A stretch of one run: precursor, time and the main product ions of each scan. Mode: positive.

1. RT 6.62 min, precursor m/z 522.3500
strong (>30%): 184.0733 185.0770
medium (5-30%): 186.0778

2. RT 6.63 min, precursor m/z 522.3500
strong (>30%): 184.0149 185.0225 504.2765
medium (5-30%): 186.0138 503.3360
weak (<5%): 485.3367

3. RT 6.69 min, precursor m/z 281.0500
strong (>30%): 263.2113
medium (5-30%): 149.1644 150.8632 155.1492 169.1461 175.1835 188.9869 193.1072 206.1073 207.0691 245.2102
weak (<5%): 111.1207 157.0554 197.1414 264.2494

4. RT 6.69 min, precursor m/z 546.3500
strong (>30%): 104.1069 184.0735 185.0771
medium (5-30%): 105.1102 186.0779 528.3350 546.3469

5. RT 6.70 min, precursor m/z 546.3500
strong (>30%): 183.9697 527.2679 528.2370
medium (5-30%): 184.9770 526.5339 529.2794
weak (<5%): 185.9694

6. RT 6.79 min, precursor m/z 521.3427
strong (>30%): 104.1069 184.0734 185.0770
medium (5-30%): 105.1102 186.0778 504.3352

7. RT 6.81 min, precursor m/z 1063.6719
strong (>30%): 104.1069 184.0735 520.3407 544.3405
medium (5-30%): 483.2488 484.2526 502.3303 526.3300
weak (<5%): 485.2552

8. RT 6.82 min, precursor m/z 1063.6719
strong (>30%): 520.2943 544.2901
medium (5-30%): 502.2902 526.2813 542.2516 543.3268 558.2960 623.3879 647.3997
weak (<5%): 534.2985

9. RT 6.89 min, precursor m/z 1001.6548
strong (>30%): 104.1069 184.0735 482.3248 520.3404
medium (5-30%): 464.3137 502.3298

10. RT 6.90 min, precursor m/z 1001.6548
strong (>30%): 482.2336 520.2358
medium (5-30%): 464.2195 496.2391 502.2445 534.2574 585.3326 623.3244

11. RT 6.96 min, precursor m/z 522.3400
strong (>30%): 104.1069 184.0734 185.0770 522.3461
medium (5-30%): 105.1102 186.0778 461.2037 504.3350

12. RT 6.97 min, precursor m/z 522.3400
strong (>30%): 504.3003
medium (5-30%): 184.0348 185.0451 503.3609
weak (<5%): 186.0156 461.1759

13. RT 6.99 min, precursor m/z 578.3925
strong (>30%): 520.3423 559.4409 560.4510
medium (5-30%): 147.0515 165.0924 183.1359 211.2204 279.2611 349.4290 355.2344 519.4040 523.5201 541.4384 542.4306 561.3748
weak (<5%): 263.1624 421.3777 461.3850

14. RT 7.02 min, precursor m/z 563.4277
strong (>30%): 339.2507
medium (5-30%): 247.1671 563.4285

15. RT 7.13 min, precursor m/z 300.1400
strong (>30%): 268.2892 282.1162 283.1463
medium (5-30%): 85.0362 134.1096 139.8611 142.0777 152.9757 187.0816 200.1600 201.0768 205.1699 216.1387 262.2946 264.3053 271.1513 272.1928 273.0414
weak (<5%): 90.0962 254.0973

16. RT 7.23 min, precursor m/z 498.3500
strong (>30%): 184.0734 185.0770 186.0778
weak (<5%): 498.3451

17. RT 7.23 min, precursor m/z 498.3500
strong (>30%): 184.0189 185.0279 479.3177 480.3180
medium (5-30%): 186.0926
weak (<5%): 478.3914

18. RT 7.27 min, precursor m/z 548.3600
strong (>30%): 529.2988 530.2943
medium (5-30%): 183.9966 185.0013
weak (<5%): 186.0198 528.2786

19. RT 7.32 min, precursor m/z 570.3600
strong (>30%): 552.3123
medium (5-30%): 184.0060 371.1895 510.2516 511.2289 553.3733

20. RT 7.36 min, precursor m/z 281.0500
strong (>30%): 245.0834 263.2245
medium (5-30%): 123.0281 149.0158 150.1040 155.0992 165.0959 171.0088 179.1151 197.1039 205.1251 206.0280 207.1273 221.1517 223.1096 235.1878 262.2289
weak (<5%): 139.0765 150.9760 163.1416 187.1899 189.1062

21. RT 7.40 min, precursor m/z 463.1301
strong (>30%): 169.1212 213.0409 257.3249 445.3656

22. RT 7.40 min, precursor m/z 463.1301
strong (>30%): 444.3176 445.3156
medium (5-30%): 247.1797 395.1874 402.3210 403.2427 413.3794 417.1504 427.3556 431.2375 446.2185 454.8533
weak (<5%): 223.1209 321.2366 333.1612 363.3032 371.0728 405.3354 418.2368

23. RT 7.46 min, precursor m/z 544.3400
strong (>30%): 146.9819 339.2896 485.2643 544.3384
medium (5-30%): 104.1069 184.0734
weak (<5%): 361.2717

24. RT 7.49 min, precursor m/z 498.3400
strong (>30%): 104.1069 184.0734 185.0770
medium (5-30%): 105.1102 186.0778 480.3353 498.3462

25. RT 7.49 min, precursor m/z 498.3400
strong (>30%): 184.0273 479.3065 480.2935
medium (5-30%): 104.0238 185.0406 186.0310 478.3931

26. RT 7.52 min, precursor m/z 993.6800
strong (>30%): 496.3149 497.3003 498.2879
medium (5-30%): 478.3203 479.2917 480.2845 511.2939 599.4033 600.3970 601.3895
weak (<5%): 510.2939 512.3406

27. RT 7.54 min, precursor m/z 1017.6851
strong (>30%): 184.0733
medium (5-30%): 104.1069 496.3403 522.3560
weak (<5%): 478.3298

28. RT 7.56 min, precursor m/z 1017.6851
strong (>30%): 496.2660 522.2922
medium (5-30%): 478.2422 504.2901 510.3083 536.2949 625.3730 679.3342

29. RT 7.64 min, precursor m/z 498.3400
strong (>30%): 104.1069 184.0734 185.0770 186.0778 498.3459
medium (5-30%): 105.1102 480.3355

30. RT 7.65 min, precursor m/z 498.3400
strong (>30%): 480.2800
medium (5-30%): 104.0303 184.0249 184.9882 186.0276 479.3221
weak (<5%): 478.3055

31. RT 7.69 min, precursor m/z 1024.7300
strong (>30%): 104.1069 184.0734 496.3403 529.3995
medium (5-30%): 478.3299 511.3889

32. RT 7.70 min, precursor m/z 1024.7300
strong (>30%): 496.3013 529.3427
medium (5-30%): 478.2656 510.3422 511.3532 543.3546 599.3679 632.4204

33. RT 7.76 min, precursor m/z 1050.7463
strong (>30%): 104.1069 184.0734 522.3561 529.3995
medium (5-30%): 504.3459 511.3892

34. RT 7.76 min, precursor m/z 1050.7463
strong (>30%): 522.2634 529.2631
medium (5-30%): 504.2775 511.3423 536.2756 543.3539 625.3569 632.4312

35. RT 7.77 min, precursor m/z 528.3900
strong (>30%): 104.1069 184.0735 528.3948
medium (5-30%): 510.3830
weak (<5%): 469.2912

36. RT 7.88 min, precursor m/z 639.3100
strong (>30%): 527.1862 583.2488
medium (5-30%): 394.0897 395.0912 526.1839 582.2459 639.3124

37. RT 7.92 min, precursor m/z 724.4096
strong (>30%): 590.0984 637.1815 638.2236 664.1445
medium (5-30%): 250.0470 441.2333 467.2355 487.0235 502.2025 544.2940 545.2191 621.1890 661.1613 665.2969 667.3887 677.9884 690.4866 692.4174 695.4304 705.4772 706.4327 707.5912

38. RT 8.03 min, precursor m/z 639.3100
strong (>30%): 583.2490
medium (5-30%): 394.0900 395.0920 526.1839 527.1867 582.2464 639.3129
weak (<5%): 393.0869

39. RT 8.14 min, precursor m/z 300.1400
strong (>30%): 240.1259 282.2333 283.1008
medium (5-30%): 96.9951 111.0638 162.0104 199.9112 203.9694 257.2851 258.2143 268.1418
weak (<5%): 90.0048 103.1120 237.8325

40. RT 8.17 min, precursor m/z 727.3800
strong (>30%): 613.2687 669.3320 727.3881
medium (5-30%): 369.1814
weak (<5%): 557.2048

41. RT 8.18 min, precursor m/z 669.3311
strong (>30%): 369.1832 557.2076 613.2697 669.3326
medium (5-30%): 181.0264 245.0943 283.1098 313.1205

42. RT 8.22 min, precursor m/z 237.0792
strong (>30%): 104.1234 219.2544
medium (5-30%): 105.0086 123.1066 162.9101 177.1874 179.0182 180.9976 195.2049 205.0677 218.1448
weak (<5%): 152.9528 165.1398 191.2065

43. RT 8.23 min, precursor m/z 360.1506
strong (>30%): 282.9859 311.0837 343.2247
medium (5-30%): 150.0232 208.0286 255.2336 260.1411 262.1849 269.0262 274.9458 279.1292 300.3608 316.2983 325.1406 329.0376 341.3576
weak (<5%): 127.1174 154.9556 224.0970

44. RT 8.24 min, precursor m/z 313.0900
strong (>30%): 225.0423 226.0435 227.0397 241.0382 242.0387 243.0347
medium (5-30%): 107.0522 207.0326 208.0328 209.0290 211.0081 223.0277 224.0279
weak (<5%): 91.0383 109.0490 210.0119 227.0099 229.0188

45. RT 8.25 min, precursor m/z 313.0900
strong (>30%): 207.0526 208.9734 223.1355 225.1161 243.0428
medium (5-30%): 89.0829 195.0957 208.0736 210.1453 211.2620 224.0350 226.0930 227.0505 241.1082 242.0400 267.3174 281.3522 295.2419
weak (<5%): 75.0807

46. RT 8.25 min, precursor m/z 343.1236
strong (>30%): 223.0499 282.3460 301.0852 325.3019
medium (5-30%): 156.8832 165.1128 197.2222 213.0297 225.0018 227.1983 241.1160 255.1711 268.2446 269.0822 275.7001 283.1968 285.1313 309.1396 324.3440 326.9535 335.2127
weak (<5%): 219.8088

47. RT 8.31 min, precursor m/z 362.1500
strong (>30%): 284.0649 285.0603
medium (5-30%): 198.1967 227.8239 265.0205 283.0633 287.2536 305.2490 330.0836

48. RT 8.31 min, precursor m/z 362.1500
strong (>30%): 131.1184 180.8410 282.9750 311.2651 313.1521 344.0620 345.0993 354.3664
medium (5-30%): 97.1022 163.0995 165.1509 166.9957 259.1488 284.2089 291.8732 295.1987 298.2036 301.1115 302.2113 304.3017 316.0853 327.2159

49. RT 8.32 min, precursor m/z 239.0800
strong (>30%): 221.1544
medium (5-30%): 89.0373 105.0972 113.0863 123.0589 133.0688 139.0305 141.0567 150.9782 171.0213 177.1247 179.0641 181.0413 193.0923 203.0898 207.1881 209.0986 211.8338 229.9365
weak (<5%): 97.0785

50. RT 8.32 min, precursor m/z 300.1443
strong (>30%): 282.2599
medium (5-30%): 136.9996 138.0294 168.1853 200.1952 212.2013 240.0251 258.1831 283.2123
weak (<5%): 140.1122 165.0889 187.0815 245.1114

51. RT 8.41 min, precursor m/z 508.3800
strong (>30%): 104.0353 490.4731
medium (5-30%): 184.1744 431.2797 449.3699 489.4438

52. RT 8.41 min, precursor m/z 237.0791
strong (>30%): 104.1400 219.2427
medium (5-30%): 105.0737 109.0980 121.0526 159.1140 167.0526 171.1344 172.0466 177.1404 179.1458 195.1770 201.1983 205.1394
weak (<5%): 130.9738 137.0991 138.9068 145.9355 147.0419 175.1884 220.2060

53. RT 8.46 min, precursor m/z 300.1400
strong (>30%): 282.2519 283.1806
medium (5-30%): 105.9941 123.0844 124.1495 149.1098 168.1383 170.1576 177.1772 208.7953 211.2283 237.2077 238.0123 241.1497 245.0880 254.2030 258.0389 264.3192 268.0450 272.2214
weak (<5%): 167.1160 204.1256

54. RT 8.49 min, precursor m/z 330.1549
strong (>30%): 186.0002 207.1498 313.1192
medium (5-30%): 124.0401 145.1145 182.2111 258.0359 268.2658 269.2802 270.1350 272.1333 311.2544 312.1956
weak (<5%): 267.2121 288.1606

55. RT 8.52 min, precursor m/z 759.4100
strong (>30%): 401.2090 701.3584
medium (5-30%): 184.0734 245.0943
weak (<5%): 241.0633 371.1982

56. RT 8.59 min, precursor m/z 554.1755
strong (>30%): 371.0202 536.3898 537.3269
medium (5-30%): 223.0579 280.9539 313.2043 494.4112 495.1835 518.2180 519.1094 522.2800 535.2640
weak (<5%): 509.5588

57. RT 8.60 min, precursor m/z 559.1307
strong (>30%): 523.4073 541.4338
medium (5-30%): 265.3009 291.2303 417.4845 429.2677 431.4055 447.4704 461.4435 499.3991 505.5152 522.4211 540.4565 549.8091 550.5640
weak (<5%): 333.2992 371.3648 385.3626 415.4151 489.4406 498.7381 501.3174

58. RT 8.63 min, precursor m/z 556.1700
strong (>30%): 371.1628 372.1212 373.1387 498.2494 521.0187 537.5656 538.6275 539.3192
medium (5-30%): 255.2610 283.3524 299.2693 370.4175 391.7406 402.1860 405.4536 420.1368 423.3261 475.3787 496.3520 506.7564 510.2945 540.4656

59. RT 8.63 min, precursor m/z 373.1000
strong (>30%): 268.9959 287.0071 357.0677
medium (5-30%): 266.9986 267.9994 283.0476 283.2651 285.0103 286.0100 301.0605 341.0417
weak (<5%): 149.0443 186.0580 281.0516

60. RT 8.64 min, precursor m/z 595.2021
strong (>30%): 577.4481
medium (5-30%): 405.4638 559.5130 576.4024 578.3619
weak (<5%): 279.2225 317.2480

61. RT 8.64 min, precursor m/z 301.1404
strong (>30%): 301.1439
weak (<5%): 106.0651 240.2330

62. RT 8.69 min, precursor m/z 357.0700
strong (>30%): 287.0071 357.0681
medium (5-30%): 266.9992 267.9999 268.9964 285.0101 286.0103
weak (<5%): 341.0373

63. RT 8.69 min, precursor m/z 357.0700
strong (>30%): 268.9420 286.8938
medium (5-30%): 267.0038 268.0490 269.7400 271.0142 283.0933 284.8785 286.0423 296.2532 339.2342 341.0426
weak (<5%): 342.1171

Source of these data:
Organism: Homo sapiens
MS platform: LTQ Velos ETD
Clinical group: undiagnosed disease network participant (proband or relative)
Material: blood plasma
Method: LC-MS/MS lipidomics, positive mode
Dataset: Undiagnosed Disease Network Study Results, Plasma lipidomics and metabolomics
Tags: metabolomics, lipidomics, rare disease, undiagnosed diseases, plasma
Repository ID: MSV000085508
